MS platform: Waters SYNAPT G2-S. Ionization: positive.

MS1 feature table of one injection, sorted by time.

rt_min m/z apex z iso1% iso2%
0.76 117.070 9.0e2 - - -
0.76 109.065 8.8e2 - - -
0.76 220.097 8.5e2 - - -
0.76 208.134 8.3e2 - - -
0.76 180.066 7.9e2 - - -
0.76 214.108 7.6e2 - - -
0.76 247.144 7.4e2 - - -
0.76 259.170 7.2e2 - - -
0.76 210.123 6.9e2 - - -
0.76 221.083 6.8e2 - - -
0.76 293.136 6.8e2 - - -
0.78 187.090 1.9e3 - - -
0.78 204.102 1.9e3 - - -
0.78 135.081 1.9e3 - - -
0.78 126.056 1.9e3 - - -
0.78 131.086 1.8e3 - - -
0.78 217.123 1.8e3 - - -
0.78 109.102 1.8e3 - - -
0.78 107.086 1.8e3 - - -
0.78 175.112 1.8e3 - - -
0.78 277.106 1.8e3 - - -
0.78 130.066 1.8e3 - - -
0.78 147.117 1.8e3 - - -
0.78 251.164 1.8e3 - - -
0.78 132.081 1.8e3 - - -
0.78 238.145 1.7e3 - - -
0.78 221.154 1.7e3 - - -
0.78 121.101 1.7e3 - - -
0.78 192.103 1.7e3 - - -
0.78 209.154 1.6e3 - - -
0.78 205.123 1.6e3 - - -
0.78 165.091 1.6e3 - - -
0.78 189.092 1.6e3 - - -
0.78 173.133 1.6e3 - - -
0.78 233.153 1.5e3 - - -
0.78 125.060 1.5e3 - - -
0.78 191.143 1.5e3 - - -
0.78 179.107 1.5e3 - - -
0.78 161.096 1.5e3 - - -
0.78 276.125 1.5e3 - - -
0.78 121.065 1.5e3 - - -
0.78 248.129 1.4e3 - - -
0.78 236.092 1.4e3 - - -
0.78 224.092 1.4e3 - - -
0.78 163.075 1.4e3 - - -
0.78 207.139 1.4e3 - - -
0.78 159.117 1.4e3 - - -
0.78 213.161 1.4e3 - - -
0.78 249.148 1.4e3 - - -
0.78 251.151 1.4e3 - - -
0.78 149.132 1.4e3 - - -
0.78 193.122 1.3e3 - - -
0.78 178.123 1.3e3 - - -
0.78 115.054 1.3e3 - - -
0.78 128.062 1.3e3 - - -
0.78 171.115 1.3e3 - - -
0.78 206.118 1.3e3 - - -
0.78 120.081 1.3e3 - - -
0.78 247.133 1.3e3 - - -
0.78 235.170 1.3e3 - - -
0.78 176.107 1.3e3 - - -
0.78 245.118 1.2e3 - - -
0.78 167.071 1.2e3 - - -
0.78 224.128 1.2e3 - - -
0.78 203.143 1.2e3 - - -
0.78 215.142 1.2e3 - - -
0.78 281.176 1.2e3 - - -
0.78 222.150 1.2e3 - - -
0.78 229.124 1.2e3 - - -
0.78 236.128 1.2e3 - - -
0.78 157.100 1.2e3 - - -
0.78 201.127 1.2e3 - - -
0.78 123.117 1.1e3 - - -
0.78 135.117 1.1e3 - - -
0.78 222.113 1.1e3 - - -
0.78 153.102 1.1e3 - - -
0.78 143.085 1.1e3 - - -
0.78 252.124 1.1e3 - - -
0.78 217.158 1.1e3 - - -
0.78 161.133 1.1e3 - - -
0.78 128.071 1.0e3 - - -
0.78 194.118 1.0e3 - - -
0.78 155.084 1.0e3 - - -
0.78 147.080 1.0e3 - - -
0.78 194.155 1.0e3 - - -
0.78 240.159 1.0e3 - - -
0.78 263.128 1.0e3 - - -
0.78 250.109 9.2e2 - - -
0.78 267.172 9.1e2 - - -
0.78 186.058 9.1e2 - - -
0.78 282.135 8.3e2 - - -
0.78 173.096 8.2e2 - - -
0.78 195.138 8.0e2 - - -
0.78 125.096 7.9e2 - - -
0.78 232.097 7.7e2 - - -
0.78 201.164 7.7e2 - - -
0.78 180.139 7.3e2 - - -
0.80 223.108 1.6e3 - - -
0.80 263.164 1.6e3 - - -
0.80 376.221 1.5e3 - - -
0.80 198.113 1.0e3 - - -
0.80 285.130 8.7e2 - - -
0.80 249.134 8.6e2 - - -
0.80 141.103 8.2e2 - - -
0.80 291.121 8.2e2 - - -
0.80 147.045 7.9e2 - - -
0.80 263.140 7.8e2 - - -
0.81 238.107 1.6e3 - - -
0.81 325.150 1.6e3 - - -
0.81 288.181 1.6e3 - - -
0.81 342.227 1.2e3 - - -
0.81 329.156 1.0e3 - - -
0.81 194.104 9.6e2 - - -
0.84 251.139 1.5e3 - - -
0.84 271.097 1.3e3 - - -
0.84 315.228 1.3e3 - - -
0.84 396.238 1.2e3 - - -
0.84 142.068 9.8e2 - - -
0.84 324.191 7.4e2 - - -
0.86 181.122 1.9e3 - - -
0.86 281.149 1.9e3 - - -
0.86 213.124 1.3e3 - - -
0.86 280.095 1.0e3 - - -
0.86 186.113 7.2e2 - - -
0.86 156.102 6.7e2 - - -
0.86 246.044 5.9e2 - - -
0.86 286.110 5.9e2 - - -
0.86 178.050 4.9e2 - - -
0.86 835.242 4.7e2 - - -
0.86 125.025 4.7e2 - - -
0.86 286.164 3.8e2 - - -
0.88 324.121 1.1e3 - - -
0.88 142.098 8.5e2 - - -
0.88 387.162 7.5e2 - - -
0.88 200.165 7.3e2 - - -
0.88 122.024 5.0e2 - - -
0.88 186.091 3.9e2 - - -
0.89 244.029 8.5e2 - - -
0.89 449.102 6.5e2 - - -
0.89 301.108 4.6e2 - - -
0.89 260.128 4.1e2 - - -
0.89 424.017 4.0e2 - - -
0.91 372.237 1.5e3 - - -
0.91 309.145 1.2e3 - - -
0.91 156.065 6.1e2 - - -
0.91 248.114 5.7e2 - - -
0.91 287.196 5.0e2 - - -
0.95 835.238 1.1e3 - - -
0.95 185.092 5.2e2 - - -
0.96 255.134 8.8e2 - - -
0.96 135.055 4.6e2 - - -
0.98 142.086 1.3e3 - - -
0.98 687.202 1.1e3 - - -
1.00 114.091 1.3e3 - - -
1.00 761.218 1.2e3 - - -
1.00 208.169 8.0e2 - - -
1.00 225.008 5.2e2 - - -
1.00 155.118 4.4e2 - - -
1.01 175.087 1.5e3 - - -
1.01 212.105 5.9e2 - - -
1.01 172.097 4.4e2 - - -
1.01 401.217 4.3e2 - - -
1.03 355.070 7.8e2 - - -
1.03 142.035 7.5e2 - - -
1.03 251.102 6.5e2 - - -
1.03 281.051 5.6e2 - - -
1.03 836.238 5.6e2 - - -
1.03 349.135 5.5e2 - - -
1.03 149.060 4.1e2 - - -
1.05 762.219 6.6e2 - - -
1.05 688.198 6.2e2 - - -
1.05 298.147 5.8e2 - - -
1.05 256.102 4.6e2 - - -
1.05 537.164 4.5e2 - - -
1.05 415.036 3.9e2 - - -
1.07 195.077 7.6e2 - - -
1.07 334.336 7.1e2 - - -
1.07 267.134 6.8e2 - - -
1.07 182.099 5.3e2 - - -
1.07 300.918 5.1e2 - - -
1.07 164.118 4.2e2 - - -
1.07 127.087 4.2e2 - - -
1.07 325.147 4.1e2 - - -
1.07 212.059 3.9e2 - - -
1.08 112.087 1.7e3 - - -
1.08 486.502 1.6e3 1 48 -
1.08 185.096 9.4e2 - - -
1.08 125.047 8.6e2 - - -
1.08 371.070 5.1e2 - - -
1.08 161.107 4.6e2 - - -
1.08 240.097 4.6e2 - - -
1.08 124.086 4.3e2 - - -
1.11 168.097 1.6e3 - - -
1.11 380.107 1.5e3 - - -
1.11 146.071 1.1e3 - - -
1.11 209.092 7.2e2 - - -
1.11 212.102 7.1e2 - - -
1.11 323.110 5.3e2 - - -
1.11 126.055 4.9e2 - - -
1.11 286.051 4.9e2 - - -
1.11 221.092 4.3e2 - - -
1.11 259.097 3.7e2 - - -
1.13 228.063 1.7e3 - - -
1.13 149.071 1.1e3 - - -
1.13 401.155 8.2e2 - - -
1.13 250.045 6.4e2 - - -
1.13 214.107 6.0e2 - - -
1.13 345.131 6.0e2 - - -
1.13 366.058 5.0e2 - - -
1.13 251.064 4.7e2 - - -
1.13 246.050 4.4e2 - - -
1.13 326.198 4.4e2 - - -
1.13 218.079 3.9e2 - - -
1.13 172.108 3.9e2 - - -
1.13 283.075 3.7e2 - - -
1.15 223.107 1.6e3 - - -
1.15 235.056 1.3e3 - - -
1.15 281.993 1.2e3 - - -
1.15 230.079 1.2e3 - - -
1.15 283.051 1.2e3 - - -
1.15 308.126 1.1e3 - - -
1.15 266.019 1.1e3 - - -
1.15 335.100 1.1e3 - - -
1.15 365.111 9.6e2 - - -
1.15 197.092 7.9e2 - - -
1.15 397.089 6.9e2 - - -
1.15 388.394 5.7e2 - - -
1.15 350.085 5.0e2 - - -
1.15 348.141 4.5e2 - - -
1.15 265.121 4.4e2 - - -
1.15 714.112 4.2e2 - - -
1.15 185.092 4.2e2 - - -
1.15 322.105 3.9e2 - - -
1.15 305.303 3.7e2 - - -
1.16 292.152 1.6e3 - - -
1.16 160.097 1.3e3 - - -
1.16 369.116 8.5e2 - - -
1.16 471.080 7.6e2 - - -
1.16 433.123 7.5e2 - - -
1.16 403.136 6.8e2 - - -
1.16 289.085 6.2e2 - - -
1.16 349.138 6.0e2 - - -
1.16 381.113 4.7e2 - - -
1.16 185.081 4.5e2 - - -
1.16 317.149 4.2e2 - - -
1.16 310.147 4.2e2 - - -
1.16 473.084 4.2e2 - - -
1.16 330.108 4.1e2 - - -
1.16 311.128 4.0e2 - - -
1.16 389.157 4.0e2 - - -
1.18 246.133 1.6e3 - - -
1.18 288.083 1.6e3 - - -
1.18 355.098 1.3e3 - - -
1.18 267.078 1.2e3 - - -
1.18 253.119 1.2e3 - - -
1.18 385.090 1.1e3 - - -
1.18 343.115 1.0e3 - - -
1.18 237.134 9.4e2 - - -
1.18 212.092 8.2e2 - - -
1.18 272.093 8.0e2 - - -
1.18 240.121 7.0e2 - - -
1.18 244.081 6.9e2 - - -
1.18 387.139 6.4e2 - - -
1.18 126.066 6.2e2 - - -
1.18 456.123 6.1e2 - - -
1.18 439.110 6.0e2 - - -
1.18 326.136 5.5e2 - - -
1.18 113.071 5.4e2 - - -
1.18 396.068 5.0e2 - - -
1.18 336.105 4.9e2 - - -
1.18 245.081 4.9e2 - - -
1.18 411.198 4.6e2 - - -
1.18 399.105 4.5e2 - - -
1.18 289.032 4.5e2 - - -
1.18 397.125 4.4e2 - - -
1.18 193.072 4.2e2 - - -
1.20 256.114 1.6e3 - - -
1.20 371.073 1.3e3 - - -
1.20 329.193 1.1e3 - - -
1.20 265.080 1.1e3 - - -
1.20 120.056 1.1e3 - - -
1.20 304.061 1.1e3 - - -
1.20 427.172 8.4e2 - - -
1.20 253.062 7.5e2 - - -
1.20 179.081 7.5e2 - - -
1.20 470.138 6.4e2 - - -
1.20 275.126 6.0e2 - - -
1.20 212.113 5.3e2 - - -
1.20 190.133 5.2e2 - - -
1.20 337.139 5.0e2 - - -
1.20 299.160 5.0e2 - - -
1.20 423.139 4.7e2 - - -
1.20 244.037 3.9e2 - - -
1.20 290.079 3.9e2 - - -
1.21 182.080 1.8e3 - - -
1.21 270.076 1.1e3 - - -
1.21 327.140 9.8e2 - - -
1.21 345.166 8.4e2 - - -
1.21 252.085 8.3e2 - - -
1.21 181.109 7.7e2 - - -
1.21 106.065 6.3e2 - - -
1.21 252.108 6.2e2 - - -
1.21 341.063 6.1e2 - - -
1.21 323.084 5.9e2 - - -
1.21 249.069 5.9e2 - - -
1.21 164.082 5.8e2 - - -
1.21 226.108 5.7e2 - - -
1.21 339.103 5.0e2 - - -
1.21 417.132 4.9e2 - - -
1.21 258.111 4.1e2 - - -
1.21 325.140 3.9e2 - - -
1.21 285.132 3.8e2 - - -
1.21 198.076 3.8e2 - - -
1.23 301.065 1.8e3 - - -
1.23 348.115 8.5e2 - - -
1.23 412.135 6.4e2 - - -
1.23 371.146 5.7e2 - - -
1.23 124.037 5.3e2 - - -
1.23 403.140 4.9e2 - - -
1.23 380.095 4.7e2 - - -
1.23 249.110 4.6e2 - - -
1.23 304.115 4.6e2 - - -
1.23 242.044 3.8e2 - - -
1.25 212.123 1.5e3 - - -
1.25 325.089 1.3e3 - - -
1.25 244.094 1.0e3 - - -
1.25 355.079 6.9e2 - - -
1.25 355.171 6.2e2 - - -
1.25 273.093 5.5e2 - - -
1.25 373.125 4.7e2 - - -
1.25 291.101 4.6e2 - - -
1.25 365.157 3.7e2 - - -
1.27 172.040 1.3e3 - - -
1.27 367.079 7.6e2 - - -
1.27 316.146 5.7e2 - - -
1.27 331.079 5.3e2 - - -
1.27 257.117 4.4e2 - - -
1.27 221.080 4.0e2 - - -
1.28 100.036 7.9e2 - - -
1.28 251.151 6.6e2 - - -
1.28 290.100 5.2e2 - - -
1.28 351.103 4.9e2 - - -
1.30 243.066 9.6e2 - - -
1.30 228.099 5.3e2 - - -
1.30 200.091 4.3e2 - - -
1.30 145.039 3.9e2 - - -
1.30 224.066 3.8e2 - - -
1.32 290.097 6.6e2 - - -
1.32 306.093 4.3e2 - - -
1.32 292.060 4.1e2 - - -
1.32 141.139 3.8e2 - - -
1.33 355.100 1.1e3 - - -
1.33 339.084 4.9e2 - - -
1.33 285.136 4.5e2 - - -
1.33 322.018 3.7e2 - - -
1.35 300.085 6.4e2 - - -
1.35 232.094 5.3e2 - - -
1.35 439.108 5.1e2 - - -
1.35 232.082 5.0e2 - - -
1.35 311.170 4.6e2 - - -
1.38 226.069 1.3e3 - - -
1.38 268.115 1.0e3 - - -
1.38 299.952 1.0e3 - - -
1.38 276.083 1.0e3 - - -
1.38 242.102 8.6e2 - - -
1.38 306.042 8.0e2 - - -
1.38 270.095 6.6e2 - - -
1.38 451.084 6.1e2 - - -
1.38 328.146 5.7e2 - - -
1.38 139.038 5.2e2 - - -
1.38 451.111 4.6e2 - - -
1.38 150.066 4.6e2 - - -
1.38 489.040 4.3e2 - - -
1.38 366.059 4.1e2 - - -
1.40 212.103 1.7e3 - - -
1.40 305.088 1.6e3 - - -
1.40 230.093 1.1e3 - - -
1.40 134.071 9.2e2 - - -
1.40 284.110 9.1e2 - - -
1.40 114.091 7.8e2 - - -
1.40 216.064 7.2e2 - - -
1.40 228.123 6.7e2 - - -
1.40 156.084 5.0e2 - - -
1.40 237.137 3.8e2 - - -
1.40 227.102 3.7e2 - - -
1.41 455.075 7.6e2 - - -
1.41 282.120 7.6e2 - - -
1.41 155.118 5.9e2 - - -
1.41 186.088 5.7e2 - - -
1.41 322.060 4.7e2 - - -
1.41 269.993 4.4e2 - - -
1.41 249.134 4.2e2 - - -
1.43 324.059 1.7e3 - - -
1.43 170.093 1.2e3 - - -
1.43 374.121 1.1e3 - - -
1.43 123.079 9.6e2 - - -
1.43 284.092 8.6e2 - - -
1.43 248.103 8.1e2 - - -
1.43 224.126 7.6e2 - - -
1.43 293.138 7.6e2 - - -
